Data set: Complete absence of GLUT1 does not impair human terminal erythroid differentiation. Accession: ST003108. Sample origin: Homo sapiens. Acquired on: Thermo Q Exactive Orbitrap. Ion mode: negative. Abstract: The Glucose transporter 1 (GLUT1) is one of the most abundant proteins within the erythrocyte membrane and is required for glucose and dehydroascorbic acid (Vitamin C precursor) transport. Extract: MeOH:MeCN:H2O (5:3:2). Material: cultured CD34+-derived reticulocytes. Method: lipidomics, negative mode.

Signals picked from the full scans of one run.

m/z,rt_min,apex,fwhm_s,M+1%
165.8363,2.89,6.3e4,5,-
258.9004,2.89,4.6e4,15,-
173.1174,2.89,4.3e4,140,-
125.0707,2.89,4.1e4,6,-
788.5446,2.89,4.0e4,6,-
551.4678,2.89,3.9e4,3,-
168.8352,2.89,3.7e4,23,-
842.5549,2.89,3.7e4,13,-
475.2655,2.89,3.3e4,4,-
474.2572,2.89,3.3e4,3,-
227.1286,2.89,3.2e4,14,-
211.1446,2.89,3.1e4,8,-
489.2495,2.89,2.8e4,27,-
183.1381,2.89,2.8e4,28,-
257.1031,2.89,2.8e4,4,-
391.2860,2.89,2.6e4,24,-
231.0870,2.89,2.3e4,5,-
447.2701,2.90,1.6e5,3,-
872.5661,2.90,1.6e5,6,40
216.8799,2.90,1.5e5,17,-
389.2790,2.90,1.5e5,3,-
757.6561,2.90,1.4e5,3,68
144.8652,2.90,1.4e5,6,-
425.2758,2.90,1.2e5,3,-
173.0810,2.90,1.1e5,3,-
441.2529,2.90,1.0e5,3,-
465.1747,2.90,7.1e4,2,-
493.4011,2.90,6.7e4,2,-
197.9058,2.90,5.2e4,18,-
395.2767,2.90,4.7e4,2,-
153.0658,2.90,4.7e4,7,-
245.1393,2.90,4.2e4,5,-
391.3056,2.90,4.1e4,20,-
453.1684,2.90,4.0e4,7,-
220.8725,2.90,3.9e4,5,-
183.0038,2.90,3.8e4,26,-
243.1600,2.90,3.8e4,8,-
868.5336,2.90,3.2e4,7,-
185.9104,2.90,3.2e4,5,-
840.5393,2.90,2.9e4,8,-
185.0923,2.90,2.8e4,13,-
225.1239,2.90,2.7e4,14,-
189.8606,2.90,2.6e4,15,-
435.3590,2.91,1.2e5,2,-
1107.5713,2.91,9.3e4,5,-
398.3271,2.91,8.6e4,2,-
463.3795,2.91,8.4e4,4,-
899.5298,2.91,7.8e4,7,-
450.2446,2.91,6.5e4,2,-
850.5253,2.91,6.0e4,10,-
199.0969,2.91,5.7e4,6,-
786.5288,2.91,5.5e4,5,-
171.0191,2.91,3.7e4,29,-
301.1445,2.91,3.3e4,30,-
169.1224,2.91,2.8e4,18,-
231.1348,2.91,2.8e4,12,-
221.0813,2.91,2.4e4,18,-
215.1647,2.91,1.9e4,9,-
824.5089,2.92,1.6e5,4,38
706.4666,2.92,1.3e5,4,39
529.3899,2.92,1.1e5,5,-
802.5235,2.92,1.1e5,3,63
812.5080,2.92,8.7e4,3,45
463.2650,2.92,5.3e4,5,-
817.5435,2.92,5.3e4,11,-
395.3529,2.92,4.7e4,5,-
373.0450,2.92,4.5e4,5,-
945.5749,2.92,4.0e4,5,-
901.5978,2.92,3.7e4,13,-
241.1443,2.92,3.5e4,14,-
916.5928,2.93,1.3e5,15,61
860.5653,2.93,9.7e4,5,60
727.4437,2.93,7.8e4,2,68
927.5337,2.93,6.9e4,4,-
819.5580,2.93,5.0e4,8,-
977.5521,2.93,4.6e4,3,-
925.5207,2.94,1.4e5,2,43
479.3735,2.94,4.3e4,2,-
648.4609,2.94,3.6e4,2,-
842.5188,2.95,1.0e5,7,47
803.5629,2.95,7.8e4,5,-
383.3531,2.95,7.2e4,4,-
310.2752,2.95,6.6e4,2,-
1033.6641,2.95,6.5e4,2,63
677.4336,2.95,4.8e4,2,-
1149.6918,2.95,4.3e4,2,-
844.5330,2.95,4.2e4,3,-
142.0191,2.95,2.5e4,15,-
255.2220,2.95,2.4e4,8,-
828.5385,2.96,1.4e5,6,52
879.5692,2.96,1.0e5,4,-
958.6014,2.96,5.1e4,4,42
495.4423,2.96,4.2e4,4,-
749.5459,2.96,3.6e4,3,-
944.6235,2.96,3.2e4,5,-
255.2464,2.96,2.2e4,4,-
913.5849,2.96,1.2e5,2,67
880.5726,2.96,9.8e4,9,-
900.5978,2.96,5.9e4,14,-
898.5819,2.96,4.3e4,10,-
379.2446,2.96,2.7e4,11,-
870.5515,2.96,2.5e4,4,-
143.9903,2.96,2.2e4,9,-
127.0864,2.96,1.8e4,4,-
802.5599,2.97,1.4e5,6,-
607.4217,2.97,1.2e5,2,-
746.1686,2.97,1.0e5,3,71
664.4564,2.97,7.4e4,3,-
511.2738,2.97,6.7e4,2,-
166.0394,2.97,4.6e4,3,-
611.4320,2.97,4.6e4,2,-
251.0593,2.97,3.3e4,4,-
770.5345,2.97,2.6e4,3,-
1158.1700,2.97,2.2e4,5,-
490.2523,2.97,1.9e4,6,-
967.5713,2.98,1.4e5,3,71
1015.6270,2.98,1.3e5,3,71
555.4060,2.98,1.1e5,3,47
465.4312,2.98,1.1e5,5,29
951.5373,2.98,5.2e4,3,-
543.4061,2.98,4.0e4,4,-
774.5280,2.98,3.7e4,4,-
271.1916,2.98,2.3e4,7,-
299.0439,2.98,2.1e4,6,-
854.5547,2.99,1.0e5,6,48
800.5448,2.99,8.7e4,6,55
335.2956,2.99,8.2e4,3,-
459.3482,2.99,5.1e4,2,-
298.0464,2.99,2.9e4,4,-
876.1474,2.99,2.1e4,4,-
317.9766,2.99,1.8e4,5,-
208.9496,2.99,1.6e4,3,-
835.5452,3.00,7.8e4,5,53
775.5620,3.00,5.2e4,2,46
375.2936,3.00,4.6e4,18,-
933.5700,3.00,3.3e4,2,-
796.4357,3.00,2.7e4,2,-
808.5195,3.00,2.3e4,4,-
213.1127,3.00,2.3e4,7,-
315.1812,3.00,1.8e4,9,-
852.5403,3.01,8.6e4,9,46
728.4878,3.01,7.9e4,4,41
841.5037,3.01,4.7e4,3,-
992.6811,3.01,4.6e4,3,76
569.4225,3.01,4.2e4,5,-
935.5875,3.01,3.2e4,2,-
827.5658,3.01,1.9e4,4,-
257.1758,3.01,1.9e4,7,-
376.2258,3.01,1.9e4,3,-
437.2081,3.01,1.8e4,4,-
1028.1582,3.01,1.7e4,4,-
816.5762,3.01,1.3e5,5,-
817.5034,3.01,1.3e5,3,55
844.5705,3.01,5.5e4,7,-
904.6254,3.01,3.1e4,6,-
225.1240,3.01,2.3e4,12,-
293.1760,3.01,1.8e4,4,-
902.6132,3.02,8.5e4,8,60
1089.5619,3.02,7.2e4,2,83
757.9158,3.02,6.3e4,2,79
774.4945,3.02,4.3e4,2,-
323.2955,3.02,4.0e4,7,-
927.5340,3.02,3.5e4,3,-
1013.6115,3.02,3.2e4,2,-
833.5313,3.02,3.1e4,5,-
326.3146,3.02,2.7e4,4,-
828.5766,3.02,2.3e4,6,-
906.5853,3.02,1.9e4,3,-
793.5031,3.03,1.6e5,4,61
854.4988,3.03,8.0e4,2,-
855.5031,3.03,7.5e4,3,-
752.4877,3.03,6.9e4,5,34
461.3639,3.03,5.7e4,2,-
883.6548,3.03,3.4e4,3,-
785.5534,3.03,2.2e4,3,-
210.9493,3.03,1.9e4,5,-
174.1127,3.03,1.9e4,5,-
1151.7069,3.04,8.7e4,2,64
485.3638,3.04,8.5e4,2,-
814.5608,3.04,4.9e4,5,59
211.1445,3.04,2.0e4,3,-
127.0864,3.04,1.7e4,2,-
298.2470,3.04,1.7e4,3,-
835.5889,3.05,1.4e5,6,29
846.5868,3.05,1.3e5,6,48
1050.6167,3.05,7.0e4,2,49
581.4216,3.05,6.5e4,2,40
711.4577,3.05,4.3e4,2,-
361.3114,3.05,4.2e4,2,-
443.2475,3.05,4.0e4,2,-
634.4457,3.05,3.3e4,2,-
780.4827,3.05,2.9e4,2,-
150.0549,3.05,1.7e4,4,-
756.5174,3.05,1.3e5,8,42
817.5797,3.05,7.2e4,5,62
824.5090,3.05,6.7e4,2,52
743.4853,3.05,6.1e4,3,61
881.5212,3.05,4.3e4,3,-
986.6087,3.05,3.4e4,3,-
807.5373,3.05,2.2e4,2,-
165.1023,3.05,1.9e4,4,-
185.0923,3.05,1.7e4,3,-
215.1648,3.05,1.6e4,3,-
650.4771,3.06,1.5e5,3,32
867.5188,3.06,9.1e4,3,50
557.4215,3.06,7.2e4,3,37
624.4615,3.06,6.1e4,2,-
396.3481,3.06,5.9e4,2,-
845.5737,3.06,3.6e4,12,-
445.3540,3.06,2.8e4,3,-
156.1019,3.06,1.7e4,9,-
848.5989,3.07,2.5e4,5,-
168.0656,3.07,2.0e4,3,-
459.3270,3.07,1.1e5,3,41
756.4815,3.07,3.2e4,4,-
283.2580,3.07,2.6e4,4,-
838.5258,3.07,2.1e4,2,-
141.0909,3.07,1.9e4,7,-
719.5351,3.08,1.4e5,2,51
732.5181,3.08,6.6e4,3,-
881.5741,3.08,5.1e4,2,-
391.3170,3.08,3.9e4,11,-
742.5035,3.08,3.3e4,5,-
635.4526,3.08,2.7e4,4,-
840.5761,3.09,1.2e5,5,-
882.5868,3.09,1.0e5,9,52
736.4919,3.09,7.9e4,3,-
842.5912,3.09,7.2e4,6,55
976.5793,3.09,5.1e4,3,55
255.2276,3.09,4.4e4,6,-
585.4529,3.09,3.9e4,3,-
168.9884,3.09,3.7e4,29,-
1010.5845,3.09,2.9e4,3,-
820.1875,3.10,1.6e5,3,165
856.5135,3.10,1.3e5,3,-
777.5765,3.10,1.2e5,3,-
821.1883,3.10,1.2e5,3,-
788.5231,3.10,8.9e4,8,-
240.0581,3.10,8.6e4,3,-
395.2436,3.10,7.7e4,4,-
866.5919,3.10,5.6e4,7,71
844.6071,3.10,3.9e4,7,-
153.8675,3.10,3.1e4,14,-
907.5345,3.10,2.7e4,3,-
519.2964,3.10,1.7e4,6,-
869.5342,3.11,1.6e5,5,72
250.1446,3.11,1.4e5,4,-
885.6700,3.11,1.3e5,3,-
461.3637,3.11,1.0e5,4,-
863.5763,3.11,5.0e4,5,-
757.5502,3.11,4.1e4,4,-
882.5252,3.11,3.7e4,5,-
450.2968,3.11,2.5e4,10,-
679.6247,3.11,2.2e4,4,-
352.1233,3.11,1.7e4,5,-
862.6110,3.13,1.6e5,5,32
1125.6876,3.13,6.2e4,3,81
985.6044,3.13,6.0e4,4,-
775.5619,3.13,5.9e4,4,-
537.4886,3.13,5.0e4,4,-
716.5211,3.13,3.0e4,5,-
145.0858,3.13,2.0e4,10,-
893.4917,3.14,1.2e5,4,-
915.4762,3.14,4.3e4,5,-
1113.6874,3.14,2.6e4,3,-
209.0847,3.14,1.8e4,4,-
815.5538,3.15,1.6e5,2,43
709.5059,3.15,1.3e5,2,48
363.3269,3.15,1.3e5,3,-
758.5340,3.15,1.2e5,3,-
783.5376,3.15,9.9e4,13,-
925.4560,3.15,5.8e4,3,88
732.4604,3.15,4.8e4,3,-
924.4532,3.15,4.7e4,3,-
818.5295,3.15,4.1e4,3,-
866.4711,3.15,3.5e4,2,-
886.6172,3.16,1.4e5,4,51
259.1185,3.16,2.5e4,3,-
845.5039,3.17,9.6e4,2,-
818.4923,3.17,6.3e4,3,-
809.9475,3.17,4.9e4,3,-
156.9898,3.17,2.0e4,14,-
869.6094,3.18,5.3e4,5,-
844.5430,3.18,5.2e4,2,-
789.5280,3.18,4.9e4,8,-
771.5751,3.18,3.6e4,3,-
219.9771,3.18,2.8e4,16,-
745.5509,3.19,1.3e5,3,53
513.3946,3.19,1.2e5,3,-
1367.7487,3.19,1.0e5,3,-
909.5490,3.19,9.3e4,4,63
832.5717,3.19,8.9e4,3,-
810.9545,3.19,8.3e4,2,-
951.4723,3.19,6.6e4,4,-
315.0754,3.19,4.6e4,3,-
908.6029,3.19,4.0e4,8,-
1286.7558,3.20,1.6e5,3,58
446.3757,3.20,1.5e5,3,-
849.5660,3.20,1.4e5,5,-
240.0583,3.20,1.3e5,4,-
241.0562,3.20,1.2e5,21,-
721.4796,3.20,1.1e5,5,-
931.5915,3.20,7.4e4,5,-
283.1663,3.20,7.1e4,51,-
672.4696,3.20,6.0e4,6,-
635.5623,3.20,4.2e4,4,-
968.1939,3.20,3.8e4,12,-
375.1811,3.20,3.5e4,21,-
368.3615,3.20,3.2e4,3,-
673.5268,3.22,1.1e5,3,-
170.1177,3.22,1.0e5,44,-
750.5397,3.22,9.9e4,3,-
202.8849,3.22,9.9e4,3,-
449.2943,3.22,8.5e4,31,-
157.0972,3.22,5.9e4,68,-
806.5344,3.22,5.9e4,14,-
721.6706,3.22,5.1e4,3,-
209.1289,3.22,4.5e4,27,-
207.1384,3.22,4.2e4,18,-
283.1914,3.22,4.0e4,9,-
190.0978,3.22,3.5e4,17,-
317.1604,3.22,3.5e4,5,-
1159.1679,3.22,3.3e4,11,-
187.1331,3.22,3.0e4,19,-
892.5183,3.23,1.6e5,3,51
868.4859,3.23,1.1e5,3,42
697.4815,3.23,1.1e5,9,-
914.5131,3.23,1.0e5,3,-
371.0657,3.23,9.9e4,11,-
791.5447,3.23,8.0e4,5,-
784.5476,3.23,7.7e4,7,-
228.1600,3.23,6.5e4,28,-
684.4606,3.23,6.2e4,4,-
1025.1636,3.23,6.1e4,13,-
182.0814,3.23,5.9e4,67,-
212.1286,3.23,5.1e4,11,-
186.1126,3.23,4.3e4,5,-
839.9929,3.23,4.1e4,3,-
180.1021,3.23,3.4e4,20,-
415.2339,3.23,2.7e4,3,-
135.8934,3.24,7.9e4,10,-
936.4674,3.24,6.6e4,4,-
614.3584,3.25,1.2e5,20,-
519.3903,3.25,1.2e5,27,48
579.5359,3.25,1.2e5,7,-
875.5806,3.25,8.8e4,4,-
952.4802,3.25,5.4e4,5,-
539.3254,3.25,5.0e4,10,-
953.4858,3.26,1.1e5,3,-
536.3809,3.26,9.0e4,27,-
930.4819,3.26,9.0e4,4,-
896.5639,3.26,6.9e4,4,-
239.1287,3.26,3.4e4,20,-
673.4815,3.27,1.4e5,5,-
510.3641,3.27,4.3e4,9,-
315.0753,3.29,7.9e4,15,-
947.5873,3.29,6.6e4,8,-
467.4102,3.32,1.4e5,5,-
165.0182,3.32,1.2e5,6,-
306.2001,3.32,1.1e5,20,-
173.0445,3.32,9.6e4,16,-
743.1396,3.32,9.4e4,15,-
255.1965,3.32,9.1e4,38,-
795.5739,3.32,8.1e4,7,-
267.0654,3.32,7.9e4,17,-
339.2901,3.32,7.8e4,16,-
208.9498,3.32,7.8e4,59,-
475.3820,3.32,7.4e4,16,-
287.1138,3.32,5.9e4,21,-
307.1941,3.32,5.8e4,20,-
329.1605,3.32,5.8e4,22,-
357.1919,3.32,5.3e4,14,-
317.1605,3.32,5.3e4,18,-
144.0655,3.32,5.1e4,80,-
315.1810,3.32,4.1e4,6,-
215.0919,3.34,9.9e4,20,-
916.5353,3.34,7.9e4,7,-
495.4418,3.34,7.4e4,9,-
257.1393,3.34,6.8e4,24,-
273.1347,3.34,6.3e4,95,-
625.3992,3.34,5.4e4,12,-
425.1851,3.34,5.0e4,23,-
216.1237,3.34,4.6e4,54,-
918.6169,3.36,1.3e5,8,-
303.2328,3.36,1.2e5,12,-
409.4047,3.36,1.2e5,6,-
166.0393,3.36,1.0e5,12,-
298.0468,3.36,6.3e4,11,-
339.1196,3.36,5.9e4,56,-
299.0439,3.36,5.5e4,16,-
241.1081,3.36,5.2e4,92,-
229.1441,3.36,5.1e4,31,-
423.4207,3.38,1.2e5,5,-
536.4068,3.38,9.7e4,15,-
314.0781,3.38,9.6e4,19,-
699.4943,3.38,8.3e4,8,-
803.5170,3.38,7.4e4,5,-
966.1971,3.38,6.5e4,32,-
229.1077,3.38,4.5e4,14,-
171.0655,3.38,4.0e4,104,-
